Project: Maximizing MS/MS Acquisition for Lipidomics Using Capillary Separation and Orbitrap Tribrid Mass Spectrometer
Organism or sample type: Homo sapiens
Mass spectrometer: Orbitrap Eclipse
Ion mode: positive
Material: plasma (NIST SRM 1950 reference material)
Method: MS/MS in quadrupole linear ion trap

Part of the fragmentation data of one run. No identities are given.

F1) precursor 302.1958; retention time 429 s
90.8931:21.44 99.0041:21.95 102.0321:100.00 103.0070:41.63 123.1311:27.47 166.9760:25.90 174.9930:19.09 177.0370:28.00 203.0710:25.20 206.9830:19.47 234.8260:21.86 242.7450:16.96 244.9540:54.35 285.1450:18.18

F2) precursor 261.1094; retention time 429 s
62.9870:5.04 80.8880:100.00 82.9491:6.96 134.9550:99.51 140.9910:4.35 143.0390:4.58 144.9580:7.79 159.0510:4.03 201.0350:8.10 203.0580:13.01 219.0840:6.19 243.1870:4.16

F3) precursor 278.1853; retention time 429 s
57.9691:100.00 81.0600:53.67 140.0400:28.82 159.0040:33.85 159.9340:29.24 162.0131:26.87 171.0340:58.09 202.0910:44.89 204.0520:79.08 210.0681:73.87 216.1140:38.79 222.0230:50.65 236.0231:36.35 258.1320:35.70

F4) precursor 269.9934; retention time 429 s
54.9200:24.67 57.0031:19.00 88.0280:14.25 99.0721:80.28 100.0360:55.67 120.0400:17.49 121.1540:18.18 133.9570:100.00 138.0410:90.52 197.8850:17.29 209.9371:17.47 216.0621:17.96 228.0161:24.98 252.1020:15.47

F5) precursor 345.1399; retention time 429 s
80.9820:45.57 82.8811:32.84 90.9800:36.57 102.0750:10.89 123.1530:10.69 140.9070:9.98 158.8891:7.99 203.0160:6.63 204.0710:37.46 208.9480:7.90 217.0150:7.95 218.9460:9.29 222.0480:100.00 287.0350:8.30

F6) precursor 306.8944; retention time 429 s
80.9000:17.18 90.9610:100.00 98.9920:9.52 121.0810:16.11 163.9700:16.20 164.9971:14.86 165.9780:17.96 170.9830:48.39 186.8970:10.74 191.0260:46.14 212.9510:8.42 238.9700:12.72 249.0090:57.18 288.9980:10.60

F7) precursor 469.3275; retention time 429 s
86.0760:13.42 102.0161:100.00 112.1510:5.65 123.0860:23.46 168.0741:41.49 264.9810:7.59 286.2751:9.89 289.0940:6.65 329.3050:6.56 343.0100:34.62 369.2780:30.77 401.2230:9.50 410.3231:5.81 451.1151:8.33

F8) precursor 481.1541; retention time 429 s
82.9761:37.72 90.9840:45.67 134.9270:15.16 140.9440:14.67 158.9010:48.88 208.9360:42.57 216.9550:91.62 218.9361:100.00 226.8951:61.73 230.8141:27.42 277.0280:17.32 286.9310:14.44 298.9110:15.83 314.9760:21.24

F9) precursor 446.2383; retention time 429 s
72.9970:30.79 90.9260:32.13 98.9570:90.04 102.1150:21.14 123.1600:23.22 149.0530:27.20 167.0690:18.60 202.0691:19.73 203.1670:12.27 204.1270:14.98 246.1220:21.74 342.0260:20.29 359.0780:36.08 359.9471:100.00

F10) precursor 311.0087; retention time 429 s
73.0770:14.12 90.9950:22.58 106.9850:8.44 123.0281:11.13 134.9380:33.79 175.0520:55.42 221.1591:76.81 224.9720:41.28 230.8931:18.97 237.0090:9.53 239.0800:100.00 242.8371:13.51 243.1830:9.57 253.0710:12.76

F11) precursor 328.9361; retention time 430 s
80.9311:43.43 98.9380:57.67 105.0230:9.65 123.0930:15.65 134.9680:100.00 137.0630:8.75 143.0090:12.24 144.9641:9.11 162.8880:14.54 183.0240:14.45 203.0101:65.53 242.8890:14.18 254.9971:16.10 270.8740:32.06

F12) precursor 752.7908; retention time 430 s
158.9620:19.12 216.8770:77.69 218.8970:63.67 226.9430:100.00 276.8770:12.96 286.9530:12.81 344.9410:21.02 354.8480:25.10 355.2210:11.05 412.9510:41.28 422.8311:23.36 480.8100:19.21 488.7501:12.21 548.8831:12.21

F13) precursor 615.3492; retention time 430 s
80.9500:22.27 123.0400:52.49 124.0811:17.03 184.0540:21.71 202.0630:48.78 216.0731:76.49 232.0180:21.49 301.2090:30.18 314.2480:25.76 331.2350:23.90 343.1271:30.31 371.1180:100.00 401.2451:62.12 515.2451:74.41

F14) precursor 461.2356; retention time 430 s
102.0861:27.63 123.0540:57.98 149.0370:27.87 159.0421:27.66 216.1680:100.00 217.1391:79.75 225.1200:32.77 227.0710:41.62 239.1500:31.06 246.1051:54.61 247.1040:77.07 254.9250:27.38 269.0641:26.95 361.0960:47.91

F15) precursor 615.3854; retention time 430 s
80.9401:24.78 90.9210:27.61 123.1360:41.33 158.8681:46.80 201.0421:21.45 216.0860:88.48 216.8410:58.01 217.1681:36.57 218.8981:53.32 226.9581:55.13 258.2271:38.06 360.0301:79.88 372.0641:21.13 402.2670:100.00

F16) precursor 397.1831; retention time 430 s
81.0290:14.77 90.9060:6.79 122.9750:4.48 135.0320:100.00 144.9711:5.12 148.9671:4.30 203.0390:33.28 209.0820:5.10 217.2500:5.11 270.8240:5.96 309.1410:5.66 329.2080:18.36 336.9641:6.57 339.0341:6.18

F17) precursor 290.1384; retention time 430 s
81.0190:66.75 90.9570:25.20 102.1340:51.51 123.0720:84.67 143.1500:33.11 145.0231:30.69 148.0930:81.20 149.0280:83.06 162.0510:19.23 163.9340:18.90 166.0370:48.32 167.0641:41.24 168.0750:100.00 202.1160:75.98

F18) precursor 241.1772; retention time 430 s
54.9041:6.75 57.0200:9.03 68.9840:7.59 80.9920:4.70 83.1130:9.48 90.9310:19.26 100.1190:12.26 104.9530:100.00 111.0950:4.15 122.9860:4.28 142.0700:12.49 182.9950:4.16 196.8990:4.15 222.9730:17.93

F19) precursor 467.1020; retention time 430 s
80.9530:34.92 82.9240:36.30 90.9410:19.53 134.9971:100.00 218.9140:35.45 262.7130:30.13 270.8900:47.83 272.9250:45.80 280.9260:20.99 291.0320:18.96 330.9030:78.93 341.0410:19.63 349.0090:22.33 398.9780:23.40

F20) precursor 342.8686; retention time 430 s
80.9191:100.00 90.9530:45.63 102.0991:5.21 104.9880:5.04 123.1411:15.21 143.0941:11.52 145.0040:5.86 148.9290:9.01 158.9530:11.49 163.0311:4.37 202.1080:10.72 206.9460:4.55 216.1730:5.76 216.9650:10.60

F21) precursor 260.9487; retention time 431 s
56.9891:4.23 62.9210:5.44 80.9211:99.51 82.9351:12.17 135.0081:100.00 149.0610:4.49 201.1751:4.72 203.0741:13.71 217.0300:4.61 233.0101:5.12 243.2440:4.06

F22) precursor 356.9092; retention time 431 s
80.9420:38.43 91.0181:100.00 104.9341:29.74 123.0971:40.09 143.0421:54.39 158.9920:24.55 202.0670:32.15 216.1850:60.11 220.9100:87.26 240.9120:20.23 250.1341:28.52 287.0210:16.41 288.8560:23.74 298.9821:22.25

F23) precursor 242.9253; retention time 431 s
43.9060:6.34 56.9800:15.49 61.9391:14.15 81.0800:21.04 84.0611:10.75 84.9830:13.92 102.0561:100.00 103.0600:8.65 122.9990:39.48 143.0540:29.10 145.0101:12.51 148.9841:8.28 193.0780:12.68 202.1080:31.42

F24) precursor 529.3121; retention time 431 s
102.1340:100.00 103.0880:22.22 123.1501:27.00 124.1601:13.62 138.1231:9.75 170.1091:23.57 184.2171:11.30 216.1260:7.89 390.2531:9.97 429.2340:17.42 430.1731:29.25 439.5031:8.67 467.3710:8.45 512.2440:10.93

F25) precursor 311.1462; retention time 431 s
72.9721:20.70 80.9161:8.59 91.0181:22.51 123.1380:14.50 134.9880:18.41 174.9420:41.85 221.0300:79.79 225.0610:39.21 231.0400:13.44 237.2000:8.31 238.2710:7.36 239.0211:100.00 242.9940:23.90 252.9350:7.24

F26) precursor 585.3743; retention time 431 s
80.9211:10.91 102.0360:100.00 166.0870:13.32 184.2010:71.17 202.0880:72.14 216.2351:20.04 284.1591:95.26 302.0250:11.34 328.2120:10.67 371.1490:17.95 385.1960:51.90 402.2971:15.37 467.3100:17.34 485.3960:32.64

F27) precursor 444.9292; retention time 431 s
72.9660:20.13 91.0640:40.48 104.9721:27.83 135.0390:27.00 149.0550:13.95 158.8761:16.81 167.0851:13.82 172.9530:22.85 191.0140:16.06 240.9660:40.60 308.9410:19.24 325.0110:13.56 341.0750:18.90 358.9580:100.00

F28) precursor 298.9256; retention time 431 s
64.9200:8.42 68.9821:11.99 80.9031:49.43 82.9970:18.25 90.9810:22.91 104.9790:100.00 135.0340:16.85 162.9300:35.01 173.0610:10.42 212.9371:8.61 231.0091:12.06 239.0020:9.79 240.9430:34.18 281.0250:26.16

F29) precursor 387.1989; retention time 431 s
80.9181:46.42 90.9370:17.48 123.0520:41.72 134.9991:100.00 143.0600:39.53 183.0231:25.88 190.9530:46.00 223.0530:22.20 224.9661:26.87 226.9711:48.74 246.0070:21.74 250.9910:18.13 255.0700:59.52 301.0560:20.81

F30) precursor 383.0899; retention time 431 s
80.9081:11.10 126.1210:9.56 134.9861:12.94 189.0120:6.79 203.0730:100.00 216.0981:15.99 241.9900:40.80 247.0530:5.64 256.9010:5.60 259.9951:6.82 266.9800:5.99 315.0260:8.20 323.0720:6.61 342.7090:4.97

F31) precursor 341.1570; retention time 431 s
54.8931:15.87 72.9990:58.84 80.9901:14.62 91.0250:62.55 99.0191:100.00 104.9670:12.15 123.0630:11.99 204.9630:15.09 209.0880:15.89 222.9420:8.56 244.9630:10.65 273.0140:8.89 324.9831:22.55 341.1580:67.14

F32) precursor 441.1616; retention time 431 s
80.9220:34.71 90.9640:29.47 99.0561:100.00 102.0711:50.51 123.0960:19.34 135.0360:32.35 140.1160:26.83 158.8851:17.86 184.1931:38.18 247.0441:18.56 315.0150:22.46 341.2231:21.18 352.1400:36.70 373.0150:17.99

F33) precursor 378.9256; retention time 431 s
80.9010:100.00 82.9001:50.83 107.0300:38.33 123.1350:38.35 134.9841:47.02 142.9780:33.94 175.0150:62.01 202.1790:32.76 202.9731:32.13 216.1270:31.71 242.8660:37.62 260.1070:28.32 311.0360:23.91 321.0610:44.65

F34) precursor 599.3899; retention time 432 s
84.0380:12.29 102.0471:40.42 123.0770:23.49 166.1380:10.46 184.1130:78.71 202.1051:9.53 216.0831:100.00 285.2150:8.06 298.1811:85.11 302.1891:17.16 385.2180:51.37 416.1251:6.21 467.2550:7.36 499.3661:23.38

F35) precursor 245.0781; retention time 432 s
54.9291:34.92 64.9771:37.84 80.9310:25.12 83.1200:33.00 98.9840:41.10 102.1140:42.75 126.1330:32.83 144.9540:100.00 163.0010:26.07 202.1360:45.89 204.0510:25.71 217.0660:29.62 222.1040:21.11 227.0890:29.79

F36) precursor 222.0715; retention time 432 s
73.0310:20.10 74.0390:11.80 80.9290:4.18 91.0920:26.05 92.0050:13.27 165.9720:4.02 204.0410:100.00

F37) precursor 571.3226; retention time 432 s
123.0490:22.45 202.0760:17.98 216.1640:7.28 324.1880:14.17 331.0950:6.23 371.1700:100.00 397.2631:6.09

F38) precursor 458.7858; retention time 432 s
80.9491:100.00 90.9410:32.10 128.9960:32.45 134.9951:36.79 148.9300:31.91 196.8750:42.07 206.8820:60.25 216.9930:57.86 225.0081:30.81 239.1440:25.27 254.8580:67.04 264.9660:41.36 299.1070:25.20 322.9060:57.57

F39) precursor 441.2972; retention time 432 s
80.9491:6.98 99.0230:39.79 102.1001:16.06 123.1310:8.47 140.0560:6.17 184.1380:8.53 202.1280:3.37 315.1990:4.06 341.2930:7.66 352.1220:9.44 373.2170:3.92 381.0880:3.50 383.1400:3.75 441.3030:100.00

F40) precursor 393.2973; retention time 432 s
80.9540:55.52 95.0941:25.61 102.1190:64.70 123.0851:100.00 142.9990:63.13 183.9990:33.94 190.9441:25.71 193.1680:33.06 199.9310:37.79 202.1610:77.88 209.9300:25.73 240.1140:30.52 287.1010:31.81 376.1541:32.42

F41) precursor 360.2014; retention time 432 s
73.0420:8.23 80.9810:10.60 84.1080:8.40 99.0920:26.44 102.1191:100.00 123.0660:31.68 142.0480:10.59 159.0461:45.16 163.1080:16.30 163.9810:12.86 176.0480:27.32 216.1371:47.76 220.0390:9.51 260.0440:29.11

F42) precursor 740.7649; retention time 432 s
80.8850:16.54 90.9280:12.18 206.9420:21.19 216.9420:100.00 226.9111:43.95 264.7681:11.54 274.9051:17.16 284.8560:16.47 342.9341:30.86 352.9750:25.85 400.8141:30.62 410.8221:35.99 468.9000:15.89 478.7831:12.13

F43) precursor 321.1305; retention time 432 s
80.9951:43.16 99.1110:18.43 123.0680:100.00 143.1180:43.95 158.9710:22.96 164.0551:27.69 184.0610:20.67 193.1220:55.96 202.0410:73.73 203.0661:17.86 215.1020:25.10 216.1100:25.63 253.8200:23.18 260.0970:34.30

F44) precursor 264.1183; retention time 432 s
58.0840:8.19 81.0320:4.97 102.0191:10.50 123.0890:7.26 144.0540:10.94 202.0590:4.43 204.0741:42.29 206.1340:6.41 221.0590:5.15 222.0600:100.00 246.0580:4.28

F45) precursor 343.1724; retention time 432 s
80.9130:100.00 90.9790:42.70 102.0880:8.17 105.0031:7.21 143.0851:17.65 145.0771:6.90 148.8790:10.47 158.8990:13.10 163.0340:9.12 202.0100:19.14 216.9470:9.62 220.0230:6.41 255.0600:8.66 343.1690:44.07

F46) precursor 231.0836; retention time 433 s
57.0180:11.64 64.8890:64.87 68.9970:11.61 80.9270:71.39 83.0370:10.66 84.9300:14.84 105.0350:100.00 121.1060:13.00 161.0830:14.25 162.8741:38.93 171.0740:14.54 175.0190:20.84 189.0020:11.57 203.2000:10.30

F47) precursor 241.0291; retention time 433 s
54.9310:9.99 56.9900:10.69 68.9911:11.54 81.0600:9.86 83.0900:7.75 90.9370:24.61 95.0340:6.42 100.0230:8.24 105.0011:100.00 121.1261:6.31 123.0490:7.20 197.0140:6.17 199.2010:7.38 223.0190:17.98

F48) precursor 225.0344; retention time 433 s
68.9680:4.03 79.0471:4.28 81.0140:15.76 105.0011:100.00 117.0191:8.37 146.9850:6.08

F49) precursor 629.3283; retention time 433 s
102.0500:46.00 123.0950:37.01 184.1490:34.54 202.0590:28.36 216.1010:8.41 245.9660:22.22 246.2681:11.94 324.2600:11.17 328.1161:18.27 331.2071:11.26 371.2210:100.00 385.2910:17.72 429.2071:8.64 529.3090:24.42

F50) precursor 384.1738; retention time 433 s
158.1310:7.99 203.0670:11.29 203.9951:12.38 210.0350:4.16 221.1800:4.07 247.9851:4.14 253.0540:100.00 279.0850:18.18

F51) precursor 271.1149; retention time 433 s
80.9501:10.06 82.9811:6.99 91.0210:6.16 104.9570:40.65 116.9311:8.78 123.1120:7.41 134.9391:100.00 144.9310:5.26 202.9771:10.83 220.9570:4.08 242.9520:4.44

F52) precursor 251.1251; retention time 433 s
56.9571:13.84 58.9810:100.00 80.9970:14.25 83.0220:6.43 95.1190:9.83 98.9340:20.76 119.9740:9.22 123.1250:6.82 134.9290:27.73 148.9780:30.62 162.9951:6.48 191.0681:23.12 193.0760:6.62 233.0480:18.13

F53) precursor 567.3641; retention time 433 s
81.0060:2.26 83.9970:2.83 123.0500:5.23 166.1801:3.31 183.9750:2.62 202.0901:6.03 217.1620:1.96 284.2130:10.55 363.0121:1.63 445.4701:1.64 485.3120:30.25 487.3050:2.37 507.1521:1.75 567.3660:100.00

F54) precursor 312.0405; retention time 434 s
73.0560:5.94 74.0310:5.65 80.9341:4.46 84.9790:4.29 91.0210:15.03 107.9501:6.05 175.9931:100.00 221.0771:15.97 222.1450:22.91 224.9910:5.19 226.0981:11.14 239.0000:11.95 240.0420:20.50 264.1841:24.72

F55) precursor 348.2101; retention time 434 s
56.9050:6.52 83.0011:14.42 90.9500:10.18 144.9560:16.26 147.0871:22.90 184.0891:81.10 185.2080:100.00 213.0840:12.05 220.9140:6.19 229.0011:15.89 230.7420:7.42 231.0940:9.01 232.9610:11.22 288.9500:12.83

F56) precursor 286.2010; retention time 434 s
56.9991:28.27 57.9940:14.06 81.0150:48.32 82.9841:15.53 85.0430:100.00 86.0771:80.52 98.9710:15.53 123.1301:53.71 145.0640:16.13 150.0410:48.02 154.0691:14.48 162.9490:17.02 226.0350:53.03 243.9310:76.32

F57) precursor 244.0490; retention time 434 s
54.9790:72.92 68.9621:21.92 72.9731:28.12 84.9581:90.88 87.1031:43.02 102.1380:36.41 102.9660:23.88 104.0900:36.57 123.1240:28.62 144.0661:100.00 159.9361:51.01 164.0460:34.62 215.9560:20.42 226.0940:32.84

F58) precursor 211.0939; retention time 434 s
69.9940:51.67 80.9061:90.11 82.9190:100.00 90.9020:77.63 93.0451:54.98 95.1111:38.64 99.0270:34.67 105.0670:69.06 109.1240:53.35 123.0311:40.05 149.1030:37.28 151.0740:45.69 168.9960:25.40 182.9561:25.92

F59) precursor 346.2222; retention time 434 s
80.9681:50.10 82.9061:20.76 90.9800:43.24 102.1010:100.00 103.0770:47.73 123.1111:32.64 124.1390:29.93 143.1800:19.75 145.0170:19.34 202.1310:18.76 206.1280:18.49 223.9840:44.43 246.0610:30.54 247.1600:73.10

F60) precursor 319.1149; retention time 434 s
80.9670:80.45 82.9611:13.65 90.9741:11.55 98.9980:24.34 134.9760:99.30 138.8770:17.68 183.0020:11.71 191.0460:30.83 203.0600:100.00 219.0540:8.76 224.9520:8.16 251.0271:18.60 258.9470:9.18 260.9991:15.70

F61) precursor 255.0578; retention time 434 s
57.0130:16.81 69.0120:12.78 80.9010:100.00 83.0221:10.06 85.0510:11.68 99.0020:11.25 121.0570:9.59 123.0861:19.10 128.9490:13.12 133.0331:15.63 134.9950:17.00 138.9731:8.54 159.0690:9.95 197.0590:10.91

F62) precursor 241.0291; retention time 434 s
57.9721:10.49 80.9881:10.37 86.0650:84.23 88.0060:8.61 100.9780:29.08 114.0280:24.30 126.0360:65.28 157.9400:95.31 159.9850:53.17 168.0060:47.88 175.9240:43.31 186.0280:9.03 213.9830:25.98 216.0400:100.00

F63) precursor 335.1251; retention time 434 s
64.8990:50.59 80.8710:100.00 82.9390:49.46 90.9641:41.38 102.0670:15.77 123.0411:19.34 142.9430:29.76 200.9870:37.38 218.9450:17.75 230.8761:31.23 268.9231:20.76 276.9641:21.67 278.7590:17.87 279.1310:14.44

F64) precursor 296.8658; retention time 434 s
72.9550:17.91 79.0131:30.93 80.9970:97.36 91.0260:100.00 92.9990:21.68 160.9820:80.96 170.9770:36.60 225.0530:47.92 226.1061:18.74 227.0230:86.96 229.0170:25.22 239.0420:22.36 280.9720:20.36 283.0480:26.17

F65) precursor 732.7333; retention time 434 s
90.9221:16.44 206.9731:20.02 216.8680:100.00 218.9300:37.62 226.8611:47.53 274.8800:17.24 334.9710:23.18 392.9200:20.75 400.8560:18.71 402.7840:46.39 410.8340:16.37 412.9590:17.38 420.8460:18.74 460.8230:34.89

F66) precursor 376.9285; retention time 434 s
80.9700:100.00 82.9020:12.13 91.0141:68.85 105.0031:95.36 134.9601:41.16 158.9030:32.91 172.9780:33.62 190.9850:25.37 193.1440:11.33 240.9120:60.69 249.0461:25.68 258.8700:20.96 280.9410:16.64 308.7660:13.07

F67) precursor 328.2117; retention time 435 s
81.1090:44.95 84.1000:25.69 102.0350:46.54 123.0670:82.92 133.9900:23.85 143.0650:57.66 145.0180:33.80 187.0531:27.97 202.0341:100.00 216.1440:26.88 221.0220:58.75 225.0920:24.06 228.1420:53.39 239.0240:67.08

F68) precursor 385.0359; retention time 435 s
81.0201:26.25 91.0040:21.12 102.0790:63.93 123.1430:29.71 149.0130:19.05 191.0700:59.91 202.1431:18.96 221.0430:37.89 225.0871:100.00 239.0630:47.83 248.9861:92.45 254.1470:19.88 298.9871:23.41 334.7770:30.34

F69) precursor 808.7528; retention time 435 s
80.9791:14.33 90.9900:17.40 216.9180:100.00 226.9440:36.65 312.8410:13.50 332.7951:11.22 342.7940:38.82 352.9821:21.57 362.9361:10.53 400.7400:22.35 410.7391:31.32 468.8850:16.50 479.0791:11.24 576.5021:11.62

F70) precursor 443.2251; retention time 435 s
82.9360:16.72 91.0790:34.61 102.1070:27.44 123.0880:20.97 148.9960:26.96 166.9941:17.71 170.9950:19.51 190.9300:35.09 221.0031:79.62 239.0421:100.00 248.9160:68.40 255.0400:16.49 299.0050:20.97 307.1050:21.85

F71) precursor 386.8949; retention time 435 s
64.9621:14.61 80.9440:55.57 82.8901:13.02 91.0041:15.38 134.9160:100.00 142.9500:18.66 183.1450:14.65 190.9890:23.56 202.9470:13.90 227.1070:16.54 251.0460:21.85 255.1090:19.06 270.8770:25.51 328.8340:16.32

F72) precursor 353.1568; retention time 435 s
80.9591:100.00 90.9520:99.51 104.9120:4.09 148.9151:8.25 158.9261:43.75 216.9480:18.16 226.9860:6.43

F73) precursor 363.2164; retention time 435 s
90.9451:100.00 121.0960:4.86 148.9730:8.34 158.9220:64.16 226.8890:11.75

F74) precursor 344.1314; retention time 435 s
80.9570:20.91 86.0260:14.56 87.0700:7.41 90.9630:7.99 102.1030:11.16 108.0660:7.20 123.1640:24.62 143.0561:7.48 144.1060:32.54 149.9900:11.61 163.9720:10.89 203.0771:100.00 216.0811:10.81 226.0340:8.56

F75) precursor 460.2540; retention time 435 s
81.0220:5.92 102.1261:15.70 123.1060:33.15 145.0320:5.52 158.9931:14.05 176.0950:5.43 216.1250:100.00 246.1450:79.35 320.0880:9.46 328.2260:4.79 360.1520:34.86 460.2480:87.60

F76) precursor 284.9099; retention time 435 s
80.9290:100.00 91.0510:33.57 148.9621:13.39 158.9660:5.46 216.9590:5.13

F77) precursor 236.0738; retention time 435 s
55.9711:10.06 57.0280:30.90 57.9520:10.42 77.0551:16.42 95.0411:46.45 104.0350:17.50 105.0400:10.35 133.0620:7.98 141.0020:58.00 176.2000:5.60 179.0470:5.38 180.0890:20.78 218.0980:8.41 219.0800:100.00

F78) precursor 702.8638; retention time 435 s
90.9041:11.07 158.9111:21.20 216.7960:5.63 226.9420:100.00 294.9680:11.27 362.9460:27.27 372.8990:4.88 382.8321:8.42 390.8750:7.66 392.9350:4.77 430.7710:6.36 441.0620:4.82 450.8541:5.90 499.0391:5.46

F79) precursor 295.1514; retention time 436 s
73.0481:9.01 81.0181:6.10 90.9921:100.00 102.1370:5.49 123.1580:9.80 143.0040:5.26 158.9500:26.25 202.0780:7.36 225.0330:45.73 227.0040:10.40

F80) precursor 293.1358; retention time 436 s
57.0480:21.46 57.9350:17.08 62.0031:17.26 80.9850:46.83 101.0400:47.75 102.1261:73.58 105.0101:58.30 123.0620:82.23 143.0630:34.77 145.0840:24.19 193.0921:44.31 202.0361:100.00 225.0060:30.08 242.9650:36.50

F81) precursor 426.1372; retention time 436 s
80.9780:42.39 91.0820:57.71 100.9541:44.09 123.0250:28.41 162.0651:34.01 163.9540:50.86 221.9691:59.29 228.9261:100.00 271.1130:91.92 284.9390:40.41 289.8330:61.16 349.2110:27.03 357.7910:41.67 368.0461:34.18

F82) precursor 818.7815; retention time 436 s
90.9240:14.33 216.8741:100.00 226.9190:72.51 285.0290:11.32 342.8430:31.13 352.8510:51.86 360.7960:15.43 410.8530:45.70 420.7760:15.60 430.8871:20.00 478.8141:16.83 496.7020:10.69 526.8470:9.55 546.7421:9.38

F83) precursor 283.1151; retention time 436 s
54.9261:10.40 88.0220:39.18 142.1171:100.00

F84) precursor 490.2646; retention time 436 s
99.0500:10.52 101.9950:44.19 122.9831:16.21 156.1071:6.17 158.9880:6.25 159.9131:8.58 189.1761:5.87 216.1780:5.73 246.0900:73.14 276.1340:5.59 295.9761:6.22 302.0920:6.14 390.1190:12.87 490.2621:100.00

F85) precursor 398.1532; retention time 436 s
80.8830:15.13 133.9750:16.65 134.9830:24.31 135.9630:9.78 142.9920:9.55 194.0480:14.46 204.0940:20.90 253.0800:100.00 253.7691:9.32 262.1070:17.76 272.0401:8.32 279.1701:12.67 298.0310:15.30 318.1320:8.56

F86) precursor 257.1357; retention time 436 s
54.9410:9.52 57.0241:21.03 71.0240:11.17 80.9230:100.00 82.8850:29.00 102.0100:39.09 121.0120:15.11 123.1500:20.91 143.0611:9.74 145.0170:16.31 193.1950:8.41 199.0110:13.32 202.2110:11.84 239.1090:11.46

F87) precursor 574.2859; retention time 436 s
81.0300:6.17 90.9211:5.09 123.0711:25.56 159.0070:25.81 176.0981:12.11 216.1711:99.90 312.0351:7.91 320.3880:4.34 360.1081:100.00 370.0030:6.78 438.0800:4.10 514.1611:4.07 574.2850:86.23

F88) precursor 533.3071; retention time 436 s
80.9730:23.58 102.0711:100.00 122.9700:21.94 134.8981:27.07 149.0251:27.89 166.9310:42.47 197.0050:21.52 216.9420:22.72 221.0360:92.16 225.0831:60.68 226.9790:26.70 239.0730:96.71 295.0840:21.57 298.9980:33.28

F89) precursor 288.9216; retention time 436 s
80.9300:12.23 87.9290:6.98 91.0061:76.66 99.0380:5.30 105.0010:10.22 148.0791:100.00 162.8851:5.78 166.0641:61.77 168.9140:4.97 220.9420:13.16 230.9610:5.06

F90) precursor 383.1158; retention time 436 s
80.9670:7.84 126.1080:7.57 135.0030:17.44 188.9940:6.05 203.0180:100.00 215.9610:9.82 242.0010:26.71 246.9790:7.31 256.9810:4.99 260.0120:6.71 315.2241:4.68 322.8680:4.49 324.8221:4.44 342.8871:4.20

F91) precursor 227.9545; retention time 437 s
54.9440:67.41 56.0150:32.57 56.9790:12.52 69.0441:10.37 72.9770:18.14 83.0370:27.48 84.0280:30.71 85.0511:12.28 87.0081:11.05 90.9441:100.00 91.9841:46.35 98.9821:14.57 145.0000:17.04 200.1220:16.89
